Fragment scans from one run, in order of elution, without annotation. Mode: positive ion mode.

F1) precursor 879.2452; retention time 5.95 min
227.0320 <3>, 229.0470 <91>, 230.0548 <69>, 247.0574 <4>, 259.0575 <100>, 260.0643 <5>, 391.1151 <6>, 423.1418 <10>, 435.1049 <19>, 436.1122 <11>, 465.1141 <4>, 467.1310 <26>, 673.1833 <4>, 879.2475 <18>

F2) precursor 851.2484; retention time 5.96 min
199.0366 <24>, 201.0524 <6>, 202.0605 <8>, 203.0676 <18>, 229.0469 <32>, 230.0537 <14>, 231.0626 <100>, 260.0663 <9>, 391.1136 <8>, 435.1047 <11>, 437.1195 <32>, 465.1139 <18>, 613.1684 <27>, 645.1926 <10>

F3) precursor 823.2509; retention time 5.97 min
145.0627 <22>, 175.0398 <8>, 193.0493 <10>, 199.0372 <14>, 203.0677 <100>, 204.0758 <40>, 205.0493 <9>, 205.0837 <14>, 207.0656 <20>, 229.0468 <29>, 231.0624 <72>, 381.1336 <9>, 409.1252 <95>, 437.1208 <17>

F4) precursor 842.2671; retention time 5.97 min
147.0440 <7>, 165.0548 <3>, 175.0389 <20>, 193.0495 <19>, 205.0496 <2>, 207.0651 <100>, 275.0692 <2>, 303.0646 <6>, 331.0593 <3>, 335.0912 <5>, 363.0858 <16>, 381.0964 <10>, 395.1123 <14>, 551.1351 <2>

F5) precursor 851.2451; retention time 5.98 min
199.0370 <19>, 201.0520 <13>, 229.0467 <45>, 230.0531 <19>, 231.0625 <100>, 390.1064 <14>, 391.1146 <11>, 435.1047 <15>, 436.1068 <10>, 437.1203 <35>, 465.1159 <12>, 599.1895 <14>, 613.1692 <34>, 645.1840 <12>

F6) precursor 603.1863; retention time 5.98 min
159.0443 <18>, 175.0388 <29>, 190.0620 <16>, 191.0701 <100>, 193.0495 <23>, 207.0649 <39>, 305.0807 <17>, 307.0960 <16>, 333.0760 <14>, 335.0912 <22>, 337.1068 <24>, 347.0911 <13>, 365.1017 <44>, 367.1172 <15>

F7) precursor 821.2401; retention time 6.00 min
201.0524 <10>, 202.0604 <6>, 203.0679 <100>, 229.0471 <24>, 230.0542 <16>, 351.1200 <4>, 381.1304 <26>, 409.1257 <75>, 411.1419 <7>, 435.1046 <9>, 521.1570 <4>, 581.1797 <9>, 615.1833 <26>, 789.2516 <8>

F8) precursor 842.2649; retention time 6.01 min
147.0440 <6>, 165.0545 <2>, 175.0388 <18>, 179.0701 <1>, 193.0495 <17>, 207.0651 <100>, 275.0696 <1>, 303.0651 <4>, 307.0957 <1>, 331.0591 <3>, 335.0912 <4>, 363.0861 <14>, 381.0965 <6>, 395.1121 <10>

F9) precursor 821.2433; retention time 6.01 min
201.0524 <6>, 202.0603 <7>, 203.0678 <100>, 229.0471 <33>, 230.0547 <19>, 381.1307 <26>, 409.1258 <80>, 411.1426 <5>, 435.1051 <17>, 581.1766 <8>, 583.1556 <4>, 615.1827 <25>, 777.2436 <6>, 789.2441 <7>

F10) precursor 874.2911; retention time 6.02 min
147.0438 <6>, 165.0547 <2>, 175.0388 <17>, 193.0495 <16>, 207.0650 <100>, 275.0700 <1>, 303.0645 <4>, 307.0959 <1>, 331.0599 <2>, 335.0910 <5>, 363.0859 <19>, 367.1168 <1>, 381.0962 <6>, 395.1123 <3>

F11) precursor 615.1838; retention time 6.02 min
201.0522 <47>, 202.0599 <15>, 203.0678 <47>, 204.0760 <9>, 205.0499 <7>, 229.0472 <15>, 230.0554 <13>, 337.1421 <12>, 345.0394 <14>, 349.1083 <10>, 377.0634 <8>, 381.1300 <57>, 409.1258 <100>, 615.1830 <40>

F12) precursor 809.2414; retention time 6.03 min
159.0441 <17>, 175.0390 <17>, 191.0701 <85>, 192.0780 <14>, 193.0497 <12>, 207.0652 <35>, 277.0855 <18>, 289.0856 <33>, 305.0804 <51>, 333.0755 <26>, 337.1063 <35>, 347.0906 <18>, 365.1018 <100>, 397.1288 <37>

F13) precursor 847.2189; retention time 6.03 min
207.0653 <4>, 227.0327 <3>, 228.0390 <5>, 229.0470 <100>, 230.0548 <53>, 231.0627 <5>, 247.0571 <3>, 391.1164 <4>, 433.0902 <7>, 434.0948 <4>, 435.1046 <81>, 436.1120 <5>, 437.1206 <21>, 641.1622 <27>

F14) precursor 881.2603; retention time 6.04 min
229.0471 <100>, 230.0546 <67>, 231.0585 <5>, 259.0575 <44>, 260.0644 <15>, 363.1208 <5>, 391.1168 <7>, 435.1050 <16>, 436.1124 <11>, 437.1161 <5>, 467.1312 <6>, 629.1971 <17>, 673.1885 <71>, 881.2578 <11>

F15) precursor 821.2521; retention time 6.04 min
145.0620 <2>, 203.0678 <100>, 204.0755 <6>, 229.0470 <17>, 230.0551 <7>, 231.0624 <2>, 381.1315 <6>, 409.1256 <32>, 411.1423 <2>, 435.1052 <9>, 521.1567 <5>, 581.1793 <8>, 615.1823 <8>, 789.2501 <7>

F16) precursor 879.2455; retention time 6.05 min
229.0471 <100>, 230.0547 <75>, 247.0573 <4>, 259.0574 <69>, 391.1169 <6>, 423.1411 <6>, 435.1046 <15>, 436.1119 <15>, 465.1154 <4>, 467.1310 <16>, 641.1638 <6>, 672.1743 <5>, 673.1813 <11>, 879.2469 <16>

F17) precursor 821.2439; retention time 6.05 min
145.0625 <4>, 202.0594 <3>, 203.0678 <100>, 204.0754 <8>, 205.0830 <3>, 228.0394 <5>, 229.0469 <35>, 230.0545 <11>, 231.0628 <3>, 381.1309 <6>, 409.1258 <37>, 435.1043 <23>, 615.1830 <9>, 821.2521 <2>

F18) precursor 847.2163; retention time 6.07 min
149.0598 <5>, 177.0547 <7>, 191.0706 <6>, 207.0650 <5>, 227.0316 <5>, 228.0391 <8>, 229.0470 <100>, 230.0548 <36>, 231.0623 <13>, 433.0893 <5>, 435.1048 <78>, 436.1127 <11>, 437.1200 <11>, 641.1626 <16>

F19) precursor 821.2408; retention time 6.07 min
202.0597 <9>, 203.0678 <45>, 204.0752 <7>, 229.0471 <100>, 230.0548 <56>, 231.0628 <3>, 248.0648 <4>, 407.1104 <5>, 409.1266 <21>, 435.1053 <19>, 436.1124 <7>, 583.1572 <4>, 615.1852 <8>, 821.2477 <6>

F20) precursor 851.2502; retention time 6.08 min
199.0363 <28>, 201.0523 <12>, 203.0683 <5>, 213.0530 <3>, 229.0471 <28>, 231.0627 <100>, 260.0657 <9>, 379.1147 <6>, 390.1078 <2>, 407.1125 <4>, 437.1204 <24>, 465.1150 <5>, 823.2545 <2>, 851.2515 <3>

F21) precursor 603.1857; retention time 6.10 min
159.0441 <19>, 189.0545 <6>, 191.0702 <100>, 192.0780 <8>, 207.0651 <11>, 277.0865 <6>, 289.0848 <6>, 305.0804 <10>, 309.1116 <7>, 333.0743 <11>, 337.1056 <18>, 347.0920 <7>, 365.1020 <26>, 397.1278 <17>

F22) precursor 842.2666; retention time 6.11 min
147.0441 <6>, 165.0546 <3>, 175.0389 <17>, 177.0551 <2>, 191.0707 <4>, 193.0497 <16>, 207.0651 <100>, 303.0652 <5>, 331.0601 <4>, 335.0906 <7>, 363.0862 <17>, 364.0912 <3>, 381.0964 <8>, 395.1130 <4>

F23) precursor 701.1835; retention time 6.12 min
91.9522 <2>, 117.9021 <2>, 143.9709 <2>, 259.0580 <2>, 405.0918 <4>, 419.1083 <2>, 420.1211 <2>, 433.0890 <100>, 455.7655 <2>, 464.1073 <65>, 701.1835 <10>

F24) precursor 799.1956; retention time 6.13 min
147.0448 <6>, 175.0397 <9>, 177.0550 <4>, 193.0505 <7>, 207.0647 <24>, 227.0313 <58>, 228.0391 <96>, 229.0470 <100>, 387.0844 <6>, 388.0935 <4>, 389.0994 <79>, 433.0901 <25>, 593.1411 <18>, 594.1495 <8>

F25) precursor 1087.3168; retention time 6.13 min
179.8862 <5>, 186.8002 <6>, 229.0473 <100>, 230.0545 <80>, 231.0276 <8>, 247.0584 <5>, 259.0576 <38>, 260.0674 <7>, 414.1383 <6>, 435.1035 <8>, 437.1227 <6>, 526.7769 <6>, 722.7349 <6>, 829.7541 <7>

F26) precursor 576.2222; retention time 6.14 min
351.1374 <5>, 379.1327 <6>, 389.1091 <5>, 407.1272 <6>, 411.1607 <8>, 439.1541 <27>, 449.1381 <9>, 451.1539 <14>, 467.1489 <44>, 477.1334 <6>, 495.1432 <27>, 499.1751 <9>, 509.1591 <5>, 527.1696 <100>

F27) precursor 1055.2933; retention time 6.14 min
139.9863 <5>, 229.0468 <100>, 230.0546 <79>, 231.0618 <6>, 244.0958 <5>, 435.1041 <48>, 436.1122 <14>, 437.1223 <16>, 627.6771 <5>, 641.1615 <38>, 755.7327 <6>, 894.0009 <5>

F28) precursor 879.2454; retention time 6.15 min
229.0470 <100>, 230.0548 <60>, 247.0577 <4>, 248.0654 <3>, 259.0577 <7>, 260.0653 <27>, 391.1164 <3>, 435.1045 <10>, 436.1129 <8>, 466.1242 <3>, 467.1313 <3>, 641.1650 <4>, 673.1849 <2>, 879.2428 <7>

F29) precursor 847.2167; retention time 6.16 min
207.0650 <3>, 227.0306 <2>, 229.0470 <100>, 230.0548 <69>, 231.0628 <2>, 247.0581 <5>, 248.0651 <2>, 262.0459 <2>, 391.1135 <3>, 433.0871 <2>, 435.1049 <50>, 436.1140 <6>, 437.1203 <23>, 641.1624 <24>

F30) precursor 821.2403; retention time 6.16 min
201.0531 <7>, 202.0596 <8>, 203.0681 <42>, 229.0469 <100>, 230.0545 <54>, 381.1349 <6>, 407.1091 <6>, 409.1270 <25>, 435.1068 <15>, 436.1124 <8>, 581.1748 <7>, 587.1864 <9>, 615.1840 <30>, 821.2501 <10>

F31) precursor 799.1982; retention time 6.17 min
193.0492 <1>, 207.0649 <4>, 227.0313 <11>, 228.0390 <18>, 229.0469 <20>, 387.0835 <2>, 388.0902 <1>, 389.0992 <100>, 407.1103 <3>, 433.0890 <6>, 593.1412 <6>, 594.1471 <2>

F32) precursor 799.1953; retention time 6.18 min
121.0653 <5>, 149.0597 <6>, 175.0388 <5>, 177.0551 <4>, 193.0498 <9>, 207.0650 <26>, 227.0318 <14>, 228.0392 <22>, 229.0468 <23>, 389.0992 <100>, 433.0882 <4>, 592.1370 <4>, 593.1396 <8>, 799.1926 <4>

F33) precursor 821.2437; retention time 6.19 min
191.0700 <8>, 202.0601 <18>, 203.0674 <66>, 204.0752 <15>, 229.0470 <100>, 230.0548 <46>, 231.0632 <10>, 363.0884 <8>, 407.1100 <19>, 409.1261 <53>, 435.1057 <47>, 583.1519 <8>, 615.1819 <25>, 821.2443 <16>

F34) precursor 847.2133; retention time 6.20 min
175.0393 <5>, 177.0550 <4>, 207.0654 <15>, 228.0390 <5>, 229.0243 <6>, 229.0468 <100>, 230.0546 <66>, 247.0576 <5>, 433.0895 <5>, 434.0979 <4>, 435.1041 <33>, 436.1112 <8>, 641.1600 <12>, 847.2167 <4>

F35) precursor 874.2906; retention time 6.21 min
147.0439 <6>, 165.0545 <2>, 175.0388 <15>, 179.0701 <1>, 193.0494 <15>, 207.0650 <100>, 303.0645 <2>, 335.0912 <1>, 363.0858 <10>, 381.0959 <3>

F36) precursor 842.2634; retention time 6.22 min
147.0439 <4>, 165.0545 <2>, 175.0389 <17>, 179.0697 <1>, 191.0699 <1>, 193.0495 <15>, 207.0650 <100>, 303.0647 <3>, 331.0592 <2>, 335.0908 <2>, 363.0860 <14>, 364.0927 <1>, 381.0963 <5>, 395.1125 <3>

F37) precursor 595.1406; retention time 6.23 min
147.0439 <5>, 149.0601 <11>, 175.0389 <20>, 176.0425 <5>, 193.0493 <19>, 194.0536 <7>, 207.0649 <45>, 208.0678 <21>, 322.1150 <9>, 353.1366 <10>, 354.1420 <12>, 388.0913 <60>, 389.0990 <100>, 551.1650 <12>

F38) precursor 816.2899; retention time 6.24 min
121.0653 <3>, 147.0440 <8>, 149.0596 <14>, 165.0551 <4>, 175.0390 <22>, 181.0861 <4>, 193.0495 <21>, 207.0651 <100>, 295.0961 <3>, 337.1053 <3>, 363.0861 <12>, 369.1316 <7>, 401.0984 <5>, 402.1031 <6>

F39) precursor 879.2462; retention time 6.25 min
228.0390 <4>, 229.0470 <100>, 230.0547 <38>, 245.0417 <5>, 247.0573 <3>, 260.0652 <63>, 391.1148 <8>, 423.1404 <2>, 435.1046 <35>, 436.1128 <6>, 466.1231 <4>, 467.1311 <8>, 641.1616 <5>, 879.2462 <25>

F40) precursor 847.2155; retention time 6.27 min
175.0390 <5>, 177.0546 <10>, 191.0702 <9>, 207.0651 <13>, 227.0316 <7>, 229.0471 <100>, 230.0548 <63>, 231.0625 <8>, 433.0877 <10>, 434.0968 <6>, 435.1046 <59>, 436.1118 <10>, 437.1194 <7>, 641.1611 <19>

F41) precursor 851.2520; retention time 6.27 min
177.0545 <1>, 199.0364 <23>, 200.0441 <2>, 203.0677 <7>, 213.0521 <4>, 229.0466 <7>, 230.0552 <2>, 231.0625 <100>, 232.0715 <2>, 405.0922 <2>, 437.1200 <12>, 609.3969 <5>, 645.1886 <5>, 851.2484 <2>

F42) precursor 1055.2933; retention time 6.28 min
80.0259 <2>, 107.0780 <2>, 229.0469 <100>, 230.0547 <75>, 231.0618 <6>, 247.0575 <3>, 248.0648 <4>, 271.0829 <2>, 435.1052 <56>, 436.1129 <9>, 437.1206 <29>, 522.9543 <3>, 641.1616 <35>, 1011.2955 <4>

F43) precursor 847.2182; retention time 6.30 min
191.0699 <2>, 207.0649 <3>, 229.0470 <100>, 230.0547 <75>, 247.0574 <3>, 248.0638 <2>, 262.0443 <3>, 391.1137 <2>, 433.0882 <3>, 435.1046 <47>, 436.1137 <5>, 437.1199 <18>, 641.1619 <23>, 847.2106 <2>

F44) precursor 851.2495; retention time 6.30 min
199.0366 <21>, 201.0521 <6>, 203.0682 <8>, 208.0677 <3>, 229.0472 <19>, 231.0625 <100>, 407.1094 <4>, 435.1040 <5>, 437.1187 <20>, 438.1281 <3>, 440.0132 <2>, 609.3928 <6>, 804.3879 <3>, 851.2546 <3>

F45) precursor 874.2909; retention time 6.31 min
147.0439 <6>, 165.0546 <2>, 175.0388 <17>, 179.0707 <1>, 193.0495 <16>, 207.0650 <100>, 303.0648 <3>, 331.0605 <2>, 335.0915 <3>, 363.0860 <15>, 381.0964 <6>, 395.1122 <2>, 569.1428 <1>

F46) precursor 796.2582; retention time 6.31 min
175.0383 <23>, 189.0546 <12>, 191.0702 <11>, 193.0490 <18>, 207.0651 <49>, 333.0754 <81>, 335.0896 <12>, 365.1032 <25>, 367.1159 <20>, 491.1089 <10>, 509.1218 <23>, 523.1362 <17>, 541.1494 <100>, 555.1639 <11>

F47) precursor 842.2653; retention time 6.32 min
147.0437 <4>, 165.0546 <2>, 175.0388 <14>, 193.0495 <14>, 207.0651 <100>, 303.0654 <2>, 331.0588 <2>, 335.0929 <2>, 363.0862 <15>, 381.0955 <4>, 395.1127 <2>

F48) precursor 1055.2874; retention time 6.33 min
89.0115 <4>, 224.1451 <3>, 229.0468 <100>, 229.0689 <6>, 230.0547 <68>, 231.0608 <6>, 314.0373 <3>, 391.1153 <4>, 435.1041 <48>, 436.1118 <7>, 437.1217 <20>, 463.1314 <3>, 641.1618 <24>

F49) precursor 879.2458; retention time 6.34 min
228.0391 <4>, 229.0470 <100>, 230.0548 <42>, 245.0423 <4>, 247.0580 <4>, 259.0576 <6>, 260.0653 <58>, 391.1146 <10>, 435.1047 <48>, 436.1127 <7>, 466.1235 <7>, 467.1314 <12>, 641.1625 <6>, 879.2461 <24>

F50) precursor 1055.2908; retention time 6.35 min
80.9622 <2>, 116.0572 <3>, 207.0656 <4>, 229.0471 <100>, 230.0549 <72>, 231.0620 <5>, 247.0578 <3>, 248.0668 <3>, 391.1120 <3>, 405.0936 <4>, 435.1046 <55>, 436.1128 <10>, 437.1205 <23>, 641.1635 <36>

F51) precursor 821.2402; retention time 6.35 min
202.0606 <13>, 203.0686 <7>, 229.0467 <100>, 230.0547 <73>, 261.1966 <5>, 309.7847 <6>, 334.9767 <6>, 435.1087 <8>, 436.1123 <9>, 587.1876 <23>, 615.1830 <92>, 655.3882 <6>, 761.2432 <6>, 803.7604 <6>

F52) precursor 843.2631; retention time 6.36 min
147.0441 <2>, 175.0387 <5>, 176.0428 <2>, 193.0495 <7>, 207.0651 <35>, 208.0685 <10>, 363.0845 <4>, 364.0905 <4>, 365.0973 <1>, 381.0965 <2>, 382.0991 <1>, 401.1015 <2>, 433.1256 <100>

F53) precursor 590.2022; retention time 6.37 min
175.0392 <6>, 207.0650 <19>, 307.0966 <8>, 333.0754 <29>, 335.0928 <18>, 351.0876 <9>, 365.1019 <100>, 365.1461 <7>, 366.1121 <9>, 367.1169 <85>, 451.1534 <8>, 509.1241 <19>, 541.1462 <7>, 555.1629 <7>

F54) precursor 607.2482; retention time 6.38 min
229.0467 <35>, 259.0570 <58>, 260.0652 <68>, 313.1774 <15>, 341.1721 <13>, 357.1664 <24>, 357.2044 <30>, 369.1667 <100>, 400.1862 <34>, 401.0978 <15>, 401.1916 <48>, 466.1381 <11>, 526.1577 <12>, 607.2490 <88>

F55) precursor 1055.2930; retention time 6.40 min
121.0676 <3>, 207.0653 <7>, 229.0468 <100>, 230.0548 <66>, 231.0647 <4>, 232.1660 <4>, 435.1044 <47>, 436.1147 <6>, 437.1192 <28>, 612.8557 <5>, 641.1603 <35>, 731.9723 <5>, 817.7833 <6>

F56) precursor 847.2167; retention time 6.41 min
177.0550 <5>, 179.0698 <3>, 191.0705 <4>, 207.0647 <9>, 229.0470 <100>, 230.0547 <72>, 247.0579 <4>, 389.1013 <4>, 433.0874 <3>, 434.0945 <4>, 435.1042 <20>, 436.1125 <8>, 641.1605 <13>, 847.2252 <3>

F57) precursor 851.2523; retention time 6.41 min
118.1374 <3>, 177.0553 <3>, 193.1452 <3>, 199.0367 <21>, 200.0461 <3>, 203.0685 <5>, 229.0468 <14>, 231.0626 <100>, 232.0693 <3>, 379.1167 <4>, 437.1223 <12>, 559.7610 <3>, 667.5754 <3>, 851.2588 <6>

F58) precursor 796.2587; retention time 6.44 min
175.0391 <16>, 193.0498 <13>, 207.0652 <50>, 377.1174 <20>, 425.1380 <100>, 435.1217 <20>, 437.1387 <16>, 463.1166 <47>, 465.1330 <16>, 481.1269 <21>, 491.1122 <22>, 509.1216 <28>, 523.1384 <80>, 541.1485 <35>

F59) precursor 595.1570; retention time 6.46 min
81.8959 <2>, 388.0913 <100>, 389.0988 <66>, 389.1466 <4>, 595.1553 <20>

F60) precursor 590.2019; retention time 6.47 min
307.0982 <8>, 335.0912 <8>, 351.0862 <8>, 365.1017 <7>, 366.1092 <100>, 367.1173 <73>, 463.1182 <14>, 481.1335 <9>, 491.1120 <32>, 509.1228 <46>, 523.1375 <45>, 541.1522 <17>, 555.1675 <16>, 573.1743 <7>

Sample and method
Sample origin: Stachytarpheta cayennensis
Acquired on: Q Exactive
Material: plant
Extract: methanol-water (4:1)
Latitude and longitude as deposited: 21.64 N, 158.05 W
Method: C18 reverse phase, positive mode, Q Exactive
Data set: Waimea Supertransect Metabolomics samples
